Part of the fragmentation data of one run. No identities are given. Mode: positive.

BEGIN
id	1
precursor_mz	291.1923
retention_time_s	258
# M/Z|RelativeIntensity
202.0742|0.167
202.1043|0.128
227.1397|0.111
234.9441|0.159
242.0812|0.150
244.9941|0.121
271.0903|0.128
274.2042|0.116
284.2046|0.173
291.1921|1.000
END

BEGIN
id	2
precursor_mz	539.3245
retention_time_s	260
# M/Z|RelativeIntensity
188.0971|1.000
243.1165|0.670
262.1461|0.480
290.0441|0.480
365.1570|0.566
420.7284|0.526
429.2183|0.555
432.1952|0.491
446.2272|0.734
472.2504|0.486
END

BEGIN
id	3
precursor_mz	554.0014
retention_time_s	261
# M/Z|RelativeIntensity
177.1118|1.000
221.1409|0.670
232.1263|0.546
307.1794|0.505
331.1807|0.505
446.6833|0.474
458.1008|0.603
472.2606|0.583
499.4910|0.686
505.0113|0.587
END

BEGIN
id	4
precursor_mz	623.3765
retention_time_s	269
# M/Z|RelativeIntensity
177.1198|0.805
203.0890|0.964
335.2478|0.734
337.8725|0.716
386.4499|0.761
425.4982|0.964
437.2443|0.956
539.9941|0.761
547.4697|1.000
561.8160|0.681
END

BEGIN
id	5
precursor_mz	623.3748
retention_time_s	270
# M/Z|RelativeIntensity
168.1065|0.891
213.9962|0.714
265.1421|0.950
306.7402|0.815
394.6985|0.790
447.1521|0.672
539.9915|0.824
581.2759|0.740
600.3139|1.000
620.1038|0.748
END

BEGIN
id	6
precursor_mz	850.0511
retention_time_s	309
# M/Z|RelativeIntensity
188.0311|0.159
317.2146|0.251
355.9611|0.173
372.8698|0.272
414.0616|0.157
540.1472|0.194
698.8269|0.157
712.1585|0.175
807.9965|1.000
809.0012|0.261
END

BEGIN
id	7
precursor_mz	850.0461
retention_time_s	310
# M/Z|RelativeIntensity
284.7708|0.141
358.1415|0.198
460.0636|0.141
501.9644|0.174
547.7231|0.163
568.5385|0.148
617.3701|0.144
675.9880|0.297
740.6267|0.146
808.0055|1.000
END

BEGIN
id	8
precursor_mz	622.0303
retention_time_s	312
# M/Z|RelativeIntensity
212.0694|0.107
309.1886|0.081
318.9610|0.080
345.1234|0.094
393.9674|0.109
400.3749|0.104
521.8833|0.081
540.0085|0.236
603.2315|0.099
622.0290|1.000
END

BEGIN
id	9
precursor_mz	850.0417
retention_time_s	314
# M/Z|RelativeIntensity
324.0509|0.084
524.8235|0.090
574.1118|0.085
631.9629|0.096
671.0427|0.092
687.7857|0.108
750.9611|0.091
807.9948|1.000
808.9995|0.169
810.0084|0.107
END

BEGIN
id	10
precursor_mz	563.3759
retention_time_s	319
# M/Z|RelativeIntensity
210.1268|0.173
229.1040|0.224
245.0459|0.186
336.3763|0.180
349.1729|0.177
366.8906|0.188
393.1097|0.194
409.1609|0.269
453.9784|0.177
563.3802|1.000
END

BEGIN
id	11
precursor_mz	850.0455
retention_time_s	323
# M/Z|RelativeIntensity
280.9732|0.162
438.2409|0.177
544.4838|0.197
596.3909|0.156
621.1077|0.201
696.0289|0.148
697.2090|0.156
727.0827|0.177
737.2329|0.195
807.9982|1.000
END

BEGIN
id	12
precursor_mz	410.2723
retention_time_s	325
# M/Z|RelativeIntensity
226.1193|0.569
232.1701|1.000
252.8998|0.426
264.0611|0.535
311.1718|0.356
312.0673|0.376
328.0298|0.342
347.0338|0.530
353.1984|0.416
389.2117|0.381
END

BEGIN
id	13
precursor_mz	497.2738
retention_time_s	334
# M/Z|RelativeIntensity
230.0085|0.052
282.7540|0.067
342.9105|0.057
351.2110|0.110
368.8644|0.055
387.2189|0.085
394.9953|0.052
397.1801|0.056
495.2708|0.191
497.2704|1.000
END

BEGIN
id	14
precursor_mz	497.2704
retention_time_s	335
# M/Z|RelativeIntensity
272.9161|0.107
379.2440|0.079
386.8924|0.058
387.2198|0.103
397.1705|0.072
407.9095|0.097
413.8977|0.059
422.1981|0.068
495.2686|0.141
497.2729|1.000
END

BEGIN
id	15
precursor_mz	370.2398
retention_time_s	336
# M/Z|RelativeIntensity
186.0951|0.147
208.9864|0.102
242.1587|0.240
276.1027|0.105
288.1578|1.000
289.1601|0.230
292.9254|0.104
306.2841|0.133
312.3151|0.102
370.2433|0.143
END

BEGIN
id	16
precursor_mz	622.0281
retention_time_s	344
# M/Z|RelativeIntensity
233.1054|0.168
348.9059|0.139
365.8738|0.187
371.0801|0.135
385.0412|0.139
393.9867|0.139
409.1688|0.365
505.1154|0.138
540.0062|0.182
622.0264|1.000
END

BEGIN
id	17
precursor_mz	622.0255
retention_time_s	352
# M/Z|RelativeIntensity
260.1026|0.209
289.0820|0.141
345.1054|0.178
411.1415|0.149
437.1898|0.165
442.2169|0.149
491.9620|0.156
562.2662|0.578
620.4592|0.156
622.0291|1.000
END

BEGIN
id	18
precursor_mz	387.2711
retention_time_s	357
# M/Z|RelativeIntensity
207.9899|0.079
242.1737|0.123
253.1436|0.082
254.0616|0.063
260.1609|0.076
283.1861|0.073
353.1979|0.076
371.2123|0.095
384.2550|0.065
387.2731|1.000
END

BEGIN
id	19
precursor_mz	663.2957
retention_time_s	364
# M/Z|RelativeIntensity
188.0771|0.228
257.9433|0.085
337.1046|1.000
338.1069|0.114
349.1802|0.802
351.2242|0.095
409.0510|0.118
520.9911|0.088
602.2926|0.161
616.4312|0.085
END

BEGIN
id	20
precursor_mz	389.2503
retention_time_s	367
# M/Z|RelativeIntensity
184.1193|0.060
237.1106|0.055
267.0781|0.055
284.1757|0.062
297.0780|0.101
326.3075|0.066
327.9581|0.057
349.0178|0.051
373.2294|0.069
389.2487|1.000
END

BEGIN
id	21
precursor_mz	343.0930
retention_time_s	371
# M/Z|RelativeIntensity
191.9916|0.081
200.0413|0.123
228.0338|0.052
243.0038|0.055
261.0158|1.000
261.0635|0.157
278.9042|0.055
323.2200|0.045
323.2480|0.054
324.2309|0.045
END

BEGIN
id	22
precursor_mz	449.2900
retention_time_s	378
# M/Z|RelativeIntensity
225.1048|0.145
242.1271|0.367
268.1064|0.261
285.1375|0.112
304.1628|0.089
324.2068|1.000
325.2175|0.155
350.1846|0.933
351.1814|0.161
353.2503|0.330
END

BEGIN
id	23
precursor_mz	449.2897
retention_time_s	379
# M/Z|RelativeIntensity
199.1206|0.141
225.1049|0.106
242.1294|0.336
268.1063|0.253
285.1324|0.135
324.2054|1.000
325.2043|0.123
350.1883|0.476
351.1898|0.167
353.2468|0.987
END

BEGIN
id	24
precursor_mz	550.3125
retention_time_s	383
# M/Z|RelativeIntensity
245.2226|0.114
263.2334|0.062
337.2735|1.000
338.2766|0.216
339.2778|0.098
354.0711|0.055
358.8148|0.053
378.3004|0.069
452.9771|0.048
473.1992|0.047
END

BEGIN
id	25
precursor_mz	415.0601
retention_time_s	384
# M/Z|RelativeIntensity
186.0373|0.150
188.0596|0.140
202.0679|0.370
230.0635|1.000
231.0601|0.161
234.0709|0.123
245.0818|0.102
248.0679|0.478
252.0046|0.110
317.1452|0.112
END

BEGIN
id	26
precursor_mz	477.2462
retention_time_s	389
# M/Z|RelativeIntensity
195.0018|0.133
195.1416|0.095
282.8316|0.108
313.2677|0.080
314.2695|0.126
349.1856|0.091
397.1772|0.270
400.1465|0.084
433.2300|0.137
477.2441|1.000
END

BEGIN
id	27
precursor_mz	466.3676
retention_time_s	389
# M/Z|RelativeIntensity
192.0991|0.149
256.9967|0.132
265.1645|0.130
291.1560|0.126
307.0854|0.148
351.2234|0.142
367.2616|1.000
368.2651|0.767
387.2739|0.136
421.0781|0.149
END

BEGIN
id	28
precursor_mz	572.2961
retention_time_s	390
# M/Z|RelativeIntensity
194.9995|0.217
237.0338|0.118
310.0612|0.085
313.2807|0.094
337.2752|0.278
338.2789|0.147
360.2614|0.105
439.2229|0.149
457.2297|1.000
458.2268|0.430
END

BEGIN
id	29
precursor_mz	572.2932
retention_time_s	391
# M/Z|RelativeIntensity
314.0434|0.174
337.2742|0.379
360.2254|0.199
383.9349|0.262
426.7040|0.166
455.1964|0.174
457.2270|1.000
466.2186|0.195
477.7247|0.216
515.1491|0.197
END

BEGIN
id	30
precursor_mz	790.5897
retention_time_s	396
# M/Z|RelativeIntensity
267.1751|0.168
319.2290|0.288
347.2027|0.167
371.2011|0.176
422.1874|0.233
441.2225|0.168
496.2038|0.203
497.2857|1.000
498.2888|0.406
715.9389|0.172
END

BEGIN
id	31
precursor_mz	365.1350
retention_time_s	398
# M/Z|RelativeIntensity
185.1333|0.717
208.1227|0.616
221.8703|0.825
246.0559|0.583
281.1479|0.725
283.1991|0.775
297.9836|1.000
311.1332|0.733
336.2571|0.633
363.2389|0.608
END

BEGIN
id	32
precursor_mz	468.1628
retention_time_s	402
# M/Z|RelativeIntensity
240.9691|0.101
286.0738|0.127
306.0562|0.153
307.0675|0.265
339.0537|1.000
340.0587|0.249
356.0340|0.124
358.8640|0.105
465.2394|0.283
468.1602|0.105
END

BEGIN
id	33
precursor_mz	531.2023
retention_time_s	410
# M/Z|RelativeIntensity
267.0900|0.089
285.1002|0.229
303.1107|0.217
413.1512|0.389
414.1511|0.076
451.3340|0.110
452.3334|0.093
495.2264|1.000
496.2272|0.224
531.2037|0.771
END

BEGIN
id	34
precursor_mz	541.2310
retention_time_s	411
# M/Z|RelativeIntensity
267.0866|0.084
387.2161|0.056
413.1501|0.129
414.1516|0.071
479.2628|0.309
480.2728|0.107
481.2602|0.089
495.2299|0.273
496.2297|0.137
541.2309|1.000
END

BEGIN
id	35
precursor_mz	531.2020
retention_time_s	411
# M/Z|RelativeIntensity
285.1054|0.119
303.1129|0.115
324.2308|0.103
370.2443|0.103
413.1493|0.105
451.2146|0.103
451.3315|0.635
495.2277|0.958
496.2246|0.249
531.2010|1.000
END

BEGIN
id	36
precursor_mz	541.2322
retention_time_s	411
# M/Z|RelativeIntensity
267.0852|0.271
285.1024|0.355
303.1214|0.226
329.1985|0.228
413.1441|0.565
479.2579|0.841
480.2634|0.547
481.2676|0.239
495.2231|0.697
541.2288|1.000
END

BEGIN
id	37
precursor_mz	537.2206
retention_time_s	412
# M/Z|RelativeIntensity
236.1342|0.057
250.1712|0.057
257.0028|0.065
275.9655|0.066
314.2138|0.052
441.2896|0.061
452.3352|0.167
479.2585|1.000
480.2674|0.287
482.2744|0.071
END

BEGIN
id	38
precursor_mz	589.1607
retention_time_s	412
# M/Z|RelativeIntensity
306.2531|0.081
387.3262|0.073
457.2892|0.072
495.2260|0.251
496.2308|0.105
531.2061|1.000
532.2027|0.199
533.2020|0.376
534.2036|0.204
535.1928|0.079
END

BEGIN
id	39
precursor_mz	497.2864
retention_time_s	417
# M/Z|RelativeIntensity
225.1575|0.093
325.2090|0.112
353.2075|0.097
366.2852|0.092
371.2180|0.531
372.2231|0.242
378.2334|0.087
394.3048|0.144
465.2893|0.090
497.2829|1.000
END

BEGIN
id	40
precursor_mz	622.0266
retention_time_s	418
# M/Z|RelativeIntensity
231.1189|0.228
255.2388|0.279
261.0691|0.170
275.1210|0.249
288.9979|0.266
337.2863|0.191
409.6626|0.201
413.2029|0.210
503.1710|0.189
622.0274|1.000
END

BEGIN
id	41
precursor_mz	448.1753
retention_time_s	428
# M/Z|RelativeIntensity
208.0535|0.066
224.1175|0.067
230.0656|0.094
232.0358|0.209
240.9325|0.103
276.0727|0.085
331.1665|0.061
384.1706|0.082
404.1841|1.000
448.1720|0.250
END

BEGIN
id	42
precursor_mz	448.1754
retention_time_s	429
# M/Z|RelativeIntensity
189.1678|0.053
209.1093|0.057
243.2099|0.053
286.0735|0.055
320.3071|0.070
321.1110|0.062
403.8958|0.057
404.1862|1.000
405.1898|0.358
448.1748|0.227
END

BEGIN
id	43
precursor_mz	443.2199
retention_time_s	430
# M/Z|RelativeIntensity
186.0754|0.183
210.0592|0.260
228.0687|0.204
272.0555|0.351
287.2043|0.190
331.1239|0.328
383.2034|0.267
396.3047|0.177
414.3210|1.000
415.3266|0.582
END

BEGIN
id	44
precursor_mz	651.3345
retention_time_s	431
# M/Z|RelativeIntensity
213.1590|0.011
299.8347|0.010
313.1258|0.010
321.9336|0.010
426.2214|0.011
448.1769|0.021
514.9536|0.012
527.0686|0.010
543.1979|0.018
651.3345|1.000
END

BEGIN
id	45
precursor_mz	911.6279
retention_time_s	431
# M/Z|RelativeIntensity
316.1994|0.020
448.1738|0.076
449.1737|0.043
467.3535|0.024
483.3087|0.025
489.1173|0.021
634.3762|0.019
787.8425|0.023
815.8373|0.018
911.6262|1.000
END

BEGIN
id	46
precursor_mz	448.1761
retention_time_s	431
# M/Z|RelativeIntensity
191.1076|0.064
232.0456|0.071
287.1954|0.098
362.0628|0.064
404.1857|0.527
405.1905|0.103
406.1837|0.039
410.3530|0.051
427.3547|0.065
448.1755|1.000
END

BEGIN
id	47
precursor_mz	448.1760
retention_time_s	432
# M/Z|RelativeIntensity
173.0915|0.027
185.1332|0.021
232.0415|0.030
269.1897|0.034
404.1865|0.696
405.1870|0.130
406.1841|0.022
409.3511|0.025
428.3645|0.024
448.1747|1.000
END

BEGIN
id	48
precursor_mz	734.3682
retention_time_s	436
# M/Z|RelativeIntensity
404.1862|0.296
405.1888|0.037
406.1830|0.026
448.1756|1.000
449.1796|0.211
450.1731|0.049
END

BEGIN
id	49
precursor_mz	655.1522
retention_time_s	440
# M/Z|RelativeIntensity
323.2048|0.198
331.8193|0.206
354.9482|1.000
356.9396|0.279
363.3348|0.180
399.0998|0.162
463.2204|0.192
496.0771|0.160
538.4037|0.166
593.2958|0.196
END

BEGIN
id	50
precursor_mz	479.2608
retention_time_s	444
# M/Z|RelativeIntensity
189.0477|0.566
205.0296|0.226
263.1245|0.139
318.1650|0.169
350.1514|1.000
351.1486|0.219
366.1278|0.221
367.1338|0.521
368.1433|0.132
371.2226|0.211
END

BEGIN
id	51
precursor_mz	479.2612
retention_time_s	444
# M/Z|RelativeIntensity
189.0525|0.534
205.0304|0.211
317.1601|0.291
318.1599|0.303
319.1644|0.212
350.1517|1.000
351.1557|0.254
366.1267|0.175
367.1383|0.419
479.2618|0.333
END

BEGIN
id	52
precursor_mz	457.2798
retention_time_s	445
# M/Z|RelativeIntensity
165.0311|0.028
179.0538|0.162
183.0539|0.027
229.1567|0.028
239.1429|0.038
277.1621|0.780
278.1658|0.058
295.1715|1.000
296.1741|0.190
297.1825|0.034
END

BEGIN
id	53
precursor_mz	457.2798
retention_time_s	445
# M/Z|RelativeIntensity
179.0532|0.127
187.1124|0.020
203.1415|0.025
277.1618|0.903
278.1630|0.145
295.1727|1.000
296.1748|0.181
297.1699|0.043
END

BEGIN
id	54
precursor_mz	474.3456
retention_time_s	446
# M/Z|RelativeIntensity
201.0609|0.050
211.0700|0.061
214.0610|0.051
277.1605|0.518
278.1577|0.059
295.1718|1.000
296.1757|0.292
367.1236|0.060
429.3409|0.048
437.3304|0.057
END

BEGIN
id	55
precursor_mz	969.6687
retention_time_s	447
# M/Z|RelativeIntensity
253.1874|0.019
283.2649|0.056
310.2254|0.020
479.2650|0.022
480.2675|0.027
549.2992|0.019
592.8463|0.019
663.2108|0.017
774.4451|0.022
969.6719|1.000
END

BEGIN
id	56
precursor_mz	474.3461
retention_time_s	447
# M/Z|RelativeIntensity
277.1643|0.398
286.1011|0.097
295.1724|1.000
296.0196|0.140
296.1752|0.219
306.0685|0.077
315.0397|0.091
325.2207|0.087
334.0017|0.077
449.1778|0.080
END

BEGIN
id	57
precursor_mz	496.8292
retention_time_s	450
# M/Z|RelativeIntensity
203.1394|0.091
244.2003|0.093
257.0403|0.103
261.1217|0.102
313.2066|0.161
347.1762|0.087
357.1719|0.119
366.1510|0.100
447.2976|0.166
496.8282|1.000
END

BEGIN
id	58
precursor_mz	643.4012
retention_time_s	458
# M/Z|RelativeIntensity
325.2163|0.033
341.1780|0.576
342.1822|0.086
343.1826|0.053
359.1861|1.000
360.1921|0.182
361.1943|0.039
377.1994|0.534
378.2050|0.079
643.4033|0.028
END

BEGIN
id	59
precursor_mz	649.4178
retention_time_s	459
# M/Z|RelativeIntensity
271.2442|0.048
283.2651|0.050
309.2784|0.149
310.2788|0.061
347.1962|1.000
348.1980|0.145
349.2202|0.071
363.1892|0.069
377.1855|0.048
498.4806|0.061
END

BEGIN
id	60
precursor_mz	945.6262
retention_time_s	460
# M/Z|RelativeIntensity
341.1783|0.090
359.1896|0.422
360.1955|0.052
377.1981|0.224
479.2803|0.030
643.4030|1.000
644.4086|0.403
645.4188|0.081
791.4562|0.034
799.1143|0.030
END

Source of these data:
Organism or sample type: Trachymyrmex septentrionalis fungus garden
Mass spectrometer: maXis
Study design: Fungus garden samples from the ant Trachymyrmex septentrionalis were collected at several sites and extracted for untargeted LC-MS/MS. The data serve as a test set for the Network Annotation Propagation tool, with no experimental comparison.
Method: C18 reversed phase, ESI, maXis Q-TOF
Material: fungus garden
Extract: dichloromethane/methanol
Data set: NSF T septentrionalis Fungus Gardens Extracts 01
